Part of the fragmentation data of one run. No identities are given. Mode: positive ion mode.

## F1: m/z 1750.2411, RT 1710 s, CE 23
157.5650;75
304.4760;85
696.7957;93
1211.0144;100
1728.5352;91

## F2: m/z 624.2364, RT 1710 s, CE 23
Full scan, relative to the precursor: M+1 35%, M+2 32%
89.0163;61
123.9831;65
168.2034;52
202.0893;100
310.9333;62
345.6870;56

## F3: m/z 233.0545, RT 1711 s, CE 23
94.9954;16
122.1086;12
144.9923;12
151.0109;12
200.8308;15
228.9660;68
233.0545;100

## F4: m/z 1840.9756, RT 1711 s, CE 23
176.0000;54
202.0892;100
258.7935;72
412.6891;61
429.5753;60
562.1269;61
577.7969;58
726.4370;60

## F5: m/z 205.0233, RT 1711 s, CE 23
57.0324;9
68.9110;10
88.9782;15
115.8527;11
146.1528;10
202.0893;20
205.0228;100

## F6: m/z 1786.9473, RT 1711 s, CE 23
189.3283;81
209.2522;93
209.2664;79
1378.6321;95
1598.0605;100
1745.7811;95

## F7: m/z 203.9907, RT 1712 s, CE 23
90.1255;16
146.8445;17
177.8668;15
203.9903;100

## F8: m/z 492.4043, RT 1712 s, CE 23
65.9218;79
79.9866;73
86.8781;74
103.9407;92
209.2605;100
285.2861;96

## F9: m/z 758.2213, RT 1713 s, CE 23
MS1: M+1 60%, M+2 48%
149.0453;6
167.0549;7
202.0893;9
221.0849;19
225.0438;12
239.0950;16
281.0508;26
295.1033;6
299.0616;100
341.0179;7
355.0699;44
359.0280;40
415.0359;43
429.0888;65
503.1078;51
632.6383;5
711.8704;5
758.2180;6

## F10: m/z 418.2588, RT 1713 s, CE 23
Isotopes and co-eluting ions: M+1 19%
53.0802;89
230.2927;81
297.8254;100
373.6899;90
389.0423;88

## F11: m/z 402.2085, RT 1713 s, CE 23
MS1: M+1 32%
50.7801;41
60.9256;41
71.7881;43
88.4085;42
157.4627;48
201.5979;55
202.0893;100
364.3995;49

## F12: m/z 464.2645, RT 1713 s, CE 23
207.0545;100
229.9564;92
235.1633;96
311.1753;89
316.1435;86
316.2980;90
362.4440;92

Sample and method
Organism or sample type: Homo sapiens
Instrument: Thermo Orbitrap Exploris 240
Material: cultured fibroblast cells
Time: 48 hours post infection
Strain: HFF-hTERT fibroblasts
Treatment: mock infection
Sample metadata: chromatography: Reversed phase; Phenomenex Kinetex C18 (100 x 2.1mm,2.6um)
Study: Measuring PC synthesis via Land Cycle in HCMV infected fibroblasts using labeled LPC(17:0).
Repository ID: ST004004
